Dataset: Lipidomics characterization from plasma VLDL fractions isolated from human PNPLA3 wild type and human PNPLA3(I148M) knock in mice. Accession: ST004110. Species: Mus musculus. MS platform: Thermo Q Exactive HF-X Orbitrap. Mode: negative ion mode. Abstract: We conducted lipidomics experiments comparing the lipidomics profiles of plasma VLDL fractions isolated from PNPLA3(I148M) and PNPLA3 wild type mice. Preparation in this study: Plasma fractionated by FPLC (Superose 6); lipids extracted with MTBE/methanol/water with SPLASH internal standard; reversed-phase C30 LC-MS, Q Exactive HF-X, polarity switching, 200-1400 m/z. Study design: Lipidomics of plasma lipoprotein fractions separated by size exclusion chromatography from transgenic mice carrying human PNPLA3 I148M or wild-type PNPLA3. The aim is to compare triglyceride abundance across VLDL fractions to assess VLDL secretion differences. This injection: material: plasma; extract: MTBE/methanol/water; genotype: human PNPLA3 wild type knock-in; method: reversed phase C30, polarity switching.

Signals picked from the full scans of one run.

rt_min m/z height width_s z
18.95 208.049 7.7e4 20 -
18.97 212.911 1.7e5 12 -
18.98 524.514 1.1e5 68 -
18.98 396.892 8.9e4 26 -
18.98 458.895 7.6e4 10 -
19.00 249.051 2.9e5 11 -
19.00 690.956 1.0e5 21 -
19.00 367.907 9.8e4 15 -
19.00 362.941 8.6e4 4 -
19.01 375.164 7.1e4 29 -
19.03 539.505 1.9e5 99 -
19.04 684.608 1.2e5 4 -
19.05 656.823 8.2e4 11 -
19.05 1012.876 8.1e4 13 -
19.07 756.946 1.1e5 71 -
19.07 249.121 8.7e4 8 -
19.08 593.589 1.0e5 25 -
19.10 840.946 9.8e4 17 -
19.10 278.111 9.4e4 25 -
19.11 362.941 9.4e4 11 -
19.11 247.795 7.7e4 11 -
19.14 709.647 1.2e5 119 -
19.14 654.826 1.2e5 29 -
19.14 250.964 9.8e4 35 -
19.14 581.554 9.0e4 18 -
19.14 743.596 7.5e4 18 -
19.16 567.537 2.0e5 106 -
19.16 719.587 8.4e4 17 -
19.16 367.907 8.2e4 8 -
19.17 553.522 1.0e5 97 -
19.17 238.932 1.0e5 31 -
19.17 236.106 9.3e4 15 -
19.17 207.931 7.8e4 18 -
19.19 313.047 9.5e4 25 -
19.19 399.960 8.9e4 13 -
19.19 219.098 7.2e4 16 -
19.20 249.214 8.6e4 7 -
19.20 344.091 7.8e4 10 -
19.20 273.121 7.3e4 6 -
19.22 248.829 9.4e4 37 -
19.24 249.120 9.3e4 11 -
19.24 472.937 8.8e4 6 -
19.26 372.127 9.9e4 30 -
19.27 1012.874 8.1e4 4 -
19.27 640.596 7.5e4 9 -
19.29 227.028 7.8e4 14 -
19.29 384.084 7.6e4 9 -
19.30 356.901 1.3e5 7 -
19.30 216.118 9.7e4 50 -
19.30 731.623 9.6e4 24 -
19.32 346.872 3.2e5 8 -
19.32 248.945 2.7e5 13 -
19.32 348.870 2.1e5 6 -
19.32 498.785 1.8e5 3 -
19.32 248.827 8.7e4 18 -
19.33 538.927 1.2e5 148 -
19.33 225.897 9.7e4 22 -
19.33 920.953 8.8e4 16 -
19.35 793.630 1.1e5 14 -
19.35 496.483 7.2e4 5 -
19.36 249.006 2.9e5 18 -
19.36 266.911 9.7e4 23 -
19.36 259.936 8.1e4 10 -
19.38 294.179 9.1e4 8 -
19.38 455.411 9.0e4 29 -
19.39 384.949 1.3e5 165 -
19.39 514.894 1.1e5 52 -
19.39 568.540 8.8e4 15 -
19.39 241.095 8.1e4 32 -
19.39 253.089 7.6e4 8 -
19.41 224.969 1.3e5 5 -
19.42 374.907 1.0e5 9 -
19.42 399.960 8.7e4 48 -
19.44 273.121 8.4e4 25 -
19.44 756.946 8.0e4 15 -
19.45 249.002 2.1e5 7 -
19.45 245.989 8.5e4 15 -
19.45 439.889 7.8e4 19 -
19.45 301.525 7.2e4 9 -
19.48 736.586 8.4e4 40 -
19.48 203.021 8.3e4 23 -
19.48 247.094 7.2e4 9 -
19.49 467.948 8.2e4 14 -
19.51 248.730 1.1e5 8 -
19.51 249.214 9.2e4 6 -
19.51 400.109 8.4e4 5 -
19.52 719.587 1.3e5 43 -
19.54 315.082 7.7e4 26 -
19.54 763.606 7.3e4 9 -
19.55 248.950 2.7e5 26 -
19.55 553.840 1.3e5 7 -
19.55 568.893 1.0e5 31 -
19.57 514.922 8.8e4 14 -
19.57 344.091 8.7e4 24 -
19.58 314.109 7.1e4 14 -
19.60 224.970 1.6e5 64 -
19.61 539.788 3.0e5 8 -
19.61 346.872 2.4e5 9 -
19.61 348.870 1.9e5 9 -
19.61 352.854 1.7e5 11 -
19.61 292.090 1.0e5 69 -
19.61 568.541 9.5e4 11 -
19.61 342.053 8.4e4 29 -
19.61 236.106 8.0e4 18 -
19.63 557.834 2.6e5 11 -
19.63 500.786 2.4e5 7 -
19.64 723.687 9.0e4 15 -
19.64 743.596 8.9e4 25 -
19.65 231.048 1.0e5 27 -
19.65 798.607 9.4e4 7 -
19.65 285.909 8.8e4 22 -
19.67 245.989 8.7e4 17 -
19.67 235.919 7.1e4 7 -
19.68 317.966 1.0e5 39 -
19.68 375.164 7.5e4 7 -
19.70 840.947 1.1e5 13 -
19.70 257.126 7.5e4 10 -
19.71 248.827 9.5e4 13 -
19.73 248.945 2.8e5 6 -
19.73 244.107 7.3e4 14 -
19.74 427.156 8.3e4 24 -
19.74 456.898 7.9e4 9 -
19.76 556.873 7.1e4 8 -
19.77 374.907 1.1e5 20 -
19.77 542.486 8.6e4 12 -
19.77 457.167 7.8e4 34 -
19.79 492.856 9.4e4 25 -
19.80 651.631 8.3e4 6 -
19.81 249.002 2.7e5 4 -
19.81 248.829 1.1e5 40 -
19.81 227.028 1.1e5 64 -
19.81 250.981 1.0e5 46 -
19.81 331.113 7.6e4 14 -
19.83 538.529 1.2e5 76 -
19.83 596.572 9.1e4 22 -
19.83 457.389 7.9e4 21 -
19.83 397.369 7.7e4 22 -
19.83 315.082 7.5e4 10 -
19.84 264.934 7.2e4 8 -
19.87 253.089 9.8e4 31 -
19.87 262.989 8.7e4 8 -
19.87 625.577 8.5e4 12 -
19.89 342.054 9.8e4 34 -
19.90 248.940 2.9e5 5 -
19.90 362.942 8.9e4 46 -
19.90 566.561 8.4e4 10 -
19.90 346.998 7.5e4 12 -
19.90 266.911 7.4e4 14 -
19.92 372.127 9.9e4 28 -
19.92 286.116 8.4e4 10 -
19.93 426.985 8.5e4 11 -
19.93 246.121 7.6e4 10 -
19.95 248.943 3.2e5 14 -
19.95 367.907 7.8e4 12 -
19.96 249.007 2.8e5 7 -
19.96 248.949 2.2e5 25 -
19.96 248.730 1.5e5 33 -
19.96 756.946 9.4e4 47 -
19.98 568.893 1.0e5 41 -
19.98 529.471 9.1e4 11 -
19.98 315.143 8.2e4 4 -
19.99 679.662 7.7e4 8 -
20.00 428.102 1.3e5 7 -
20.00 510.498 8.5e4 36 -
20.00 588.835 7.6e4 8 -
20.00 624.603 7.6e4 9 -
20.00 458.895 7.2e4 12 -
20.02 656.886 8.2e4 18 -
20.03 344.091 9.3e4 13 -
20.03 264.935 8.9e4 12 -
20.11 348.870 1.2e5 18 -
20.11 317.966 1.1e5 23 -
20.11 244.107 8.4e4 30 -
20.14 249.002 2.4e5 14 -
20.14 456.898 7.6e4 10 -
20.14 229.108 7.5e4 16 -
20.14 229.916 7.2e4 7 -
20.15 273.121 1.2e5 13 -
20.15 743.596 9.7e4 34 -
20.15 249.120 9.1e4 8 -
20.17 442.895 8.4e4 33 -
20.18 552.545 1.1e5 24 -
20.18 524.514 9.7e4 11 -
20.19 231.049 1.0e5 42 -
20.21 315.103 9.3e4 7 -
20.21 365.135 7.5e4 21 -
20.22 249.023 1.0e5 10 -
20.22 719.588 9.7e4 14 -
20.22 400.109 8.3e4 6 -
20.24 525.471 9.1e4 25 -
20.24 221.154 7.8e4 18 -
20.25 604.852 1.1e5 27 -
20.27 273.121 1.1e5 12 -
20.27 362.942 8.7e4 23 -
20.28 566.561 9.5e4 19 -
20.28 285.968 8.3e4 7 -
20.28 372.127 8.1e4 41 -
20.28 213.099 7.4e4 10 -
20.30 374.907 1.1e5 18 -
20.30 212.988 7.6e4 29 -
20.30 553.522 7.6e4 4 -
20.31 248.944 2.8e5 10 -
20.31 508.894 8.4e4 18 -
20.31 331.113 8.2e4 10 -
20.33 624.603 8.9e4 10 -
20.33 276.104 7.5e4 14 -
20.33 580.576 7.1e4 25 -
20.34 248.937 1.4e5 9 -
20.34 426.985 9.1e4 19 -
20.34 396.891 7.6e4 6 -
20.35 292.090 8.4e4 26 -
20.35 346.998 8.3e4 12 -
20.35 371.169 8.2e4 10 -
20.35 208.073 8.1e4 50 -
20.35 482.467 7.5e4 19 -
20.35 440.419 7.4e4 4 -
20.37 248.949 2.6e5 23 -
20.37 212.911 1.5e5 7 -
20.37 668.628 1.1e5 39 -
20.37 296.982 7.6e4 6 -
20.38 403.093 1.8e5 27 -
20.38 608.846 8.9e4 10 -
20.40 553.502 8.8e4 5 -
20.40 266.910 8.0e4 13 -
20.40 594.592 8.0e4 10 -
20.40 719.587 7.8e4 10 -
20.41 249.117 1.1e5 9 -
20.41 264.934 8.1e4 12 -
20.43 248.826 9.3e4 9 -
20.44 696.659 1.1e5 36 -
20.44 260.916 7.9e4 8 -
20.46 224.971 1.5e5 10 -
20.46 262.075 1.0e5 6 -
20.47 248.730 1.5e5 27 -
20.47 521.915 9.9e4 28 -
20.47 239.129 8.3e4 18 -
20.47 514.455 7.9e4 5 -
20.47 542.855 7.9e4 4 -
20.47 426.951 7.7e4 8 -
20.49 539.788 3.3e5 9 -
20.49 500.785 3.0e5 9 -
20.49 348.870 2.1e5 18 -
20.49 482.958 1.8e5 15 -
20.49 995.881 1.4e5 5 -
20.49 466.945 1.0e5 24 -
20.49 793.630 9.7e4 27 -
20.49 371.169 8.4e4 5 -
20.49 472.913 7.7e4 33 -
20.49 204.970 7.5e4 17 -
20.50 498.786 1.9e5 4 -
20.50 225.897 9.6e4 14 -
20.50 635.635 8.6e4 10 -
20.50 203.020 7.7e4 6 -
20.50 229.109 7.1e4 21 -
20.51 565.557 2.1e5 47 -
20.51 245.989 9.2e4 43 -
20.51 362.876 8.3e4 14 -
20.53 346.872 3.4e5 11 -
20.53 249.006 3.2e5 10 -
20.53 238.008 7.5e4 22 -
20.54 341.108 8.4e4 8 -
20.56 243.060 1.1e5 32 -
20.56 596.572 9.4e4 22 -
20.57 230.041 9.1e4 333 -
20.57 467.948 9.0e4 49 -
20.57 250.160 7.6e4 17 -
20.59 534.931 8.1e4 17 -
20.59 756.945 7.5e4 9 -
20.60 264.934 8.6e4 10 -
20.60 375.164 8.3e4 37 -
20.62 224.968 1.5e5 18 -
20.63 510.498 9.0e4 21 -
20.63 538.530 7.9e4 16 -
20.63 608.847 7.8e4 10 -
20.65 426.985 9.7e4 11 -
20.67 731.623 1.1e5 33 -
20.67 854.961 8.5e4 19 -
20.69 208.073 8.9e4 37 -
20.69 426.951 7.5e4 36 -
20.70 570.517 7.5e4 7 -
20.73 536.929 1.1e5 14 -
20.73 397.369 1.0e5 54 -
20.73 245.989 1.0e5 20 -
20.73 253.089 9.5e4 14 -
20.73 427.157 7.8e4 30 -
20.75 286.116 8.6e4 26 -
20.76 492.856 7.9e4 37 -
20.78 248.940 3.1e5 10 -
20.78 285.968 1.3e5 16 -
20.78 246.978 8.3e4 19 -
20.78 514.455 8.1e4 10 -
20.78 505.904 7.4e4 10 -
20.80 566.561 1.2e5 24 -
20.80 346.997 8.2e4 10 -
20.82 500.907 1.3e5 21 -
20.82 249.023 1.1e5 26 -
20.82 238.008 9.1e4 10 -
20.83 248.949 2.8e5 19 -
20.83 516.919 2.7e5 28 -
20.83 551.542 2.4e5 61 -
20.83 472.936 1.4e5 20 -
20.83 386.130 1.1e5 62 -
20.83 514.895 1.0e5 26 -
20.83 460.892 9.9e4 11 -
20.83 508.894 8.9e4 22 -
20.83 280.931 7.5e4 10 -
20.85 594.592 1.1e5 4 -
20.85 244.107 9.2e4 23 -
20.85 649.651 9.0e4 17 -
20.85 312.919 8.7e4 10 -
20.85 304.127 8.5e4 8 -
20.85 510.883 7.4e4 11 -
20.85 613.566 7.3e4 16 -
20.86 570.517 1.1e5 6 -
20.86 506.872 9.8e4 32 -
20.88 486.952 9.3e4 42 -
20.89 224.971 1.3e5 8 -
20.89 248.830 1.2e5 61 -
20.89 798.608 9.8e4 13 -
20.89 212.988 8.9e4 21 -
20.89 331.113 8.6e4 41 -
20.89 249.214 8.6e4 6 -
20.89 315.142 7.9e4 11 -
20.89 807.781 7.3e4 8 -
20.91 428.964 1.9e5 21 -
20.91 269.140 9.8e4 17 -
20.92 249.006 3.1e5 4 -
20.92 262.124 1.1e5 5 -
20.92 375.164 8.4e4 6 -
20.92 213.099 7.7e4 11 -
20.94 249.119 9.8e4 19 -
20.94 471.943 8.7e4 7 -
20.94 622.624 8.3e4 7 -
20.95 538.927 8.2e4 11 -
20.97 608.847 9.5e4 7 -
20.97 707.694 7.9e4 5 -
20.97 594.964 7.6e4 20 -
20.97 568.892 7.2e4 11 -
20.98 574.885 9.7e4 14 -
20.98 624.603 8.3e4 18 -
20.99 586.904 9.6e4 16 -
21.01 400.109 7.5e4 11 -
21.02 557.834 2.6e5 10 -
21.02 539.788 2.4e5 7 -
21.02 500.785 1.7e5 8 -
21.02 553.840 1.4e5 7 -
21.02 212.911 1.2e5 7 -
21.02 793.630 9.5e4 11 -
21.02 259.936 7.6e4 6 -
21.05 327.093 7.8e4 9 -
21.07 346.872 2.4e5 8 -
21.07 498.786 2.0e5 9 -
21.07 352.854 1.6e5 8 -
21.07 225.897 1.1e5 38 -
21.07 838.948 9.8e4 13 -
21.07 494.971 8.2e4 6 -
21.07 390.871 7.4e4 11 -
21.07 293.103 7.2e4 6 -
21.08 348.870 1.6e5 15 -
21.08 584.841 8.3e4 28 -
21.10 421.942 7.2e4 8 -
21.11 224.971 1.5e5 7 -
21.13 248.945 2.6e5 15 -
21.13 315.104 1.0e5 11 -
21.13 239.129 7.8e4 15 -
21.13 641.599 7.3e4 10 -
21.14 518.916 3.2e5 50 -
21.14 502.904 3.1e5 94 -
21.14 569.515 2.6e5 54 -
21.14 468.942 2.4e5 88 -
21.14 470.939 2.2e5 81 -
21.14 490.859 1.3e5 14 -
21.14 542.856 1.2e5 54 -
21.14 497.440 8.6e4 11 -
21.14 472.912 7.8e4 12 -
21.16 521.915 1.8e5 14 -
21.16 212.988 1.1e5 11 -
21.16 492.856 1.1e5 13 -
21.16 470.913 9.1e4 7 -
21.16 281.944 8.2e4 5 -
21.17 612.565 3.3e5 48 -
21.17 249.006 3.3e5 11 -
21.17 510.882 1.2e5 12 -
21.17 578.870 8.9e4 10 -
21.17 375.164 8.2e4 9 -
21.17 556.872 8.0e4 11 -
21.18 506.897 2.4e5 57 -
21.18 396.892 1.8e5 10 -
21.18 466.945 1.4e5 17 -
21.18 342.054 1.4e5 10 -
21.18 656.886 1.3e5 18 -
21.18 249.150 1.2e5 17 -
21.18 285.968 1.1e5 10 -
21.18 346.998 9.7e4 17 -
21.18 253.089 8.9e4 8 -
21.18 460.892 8.2e4 27 -
21.18 514.894 7.4e4 14 -
21.20 539.788 2.9e5 9 -
21.20 557.834 2.8e5 11 -
21.20 500.786 2.7e5 10 -
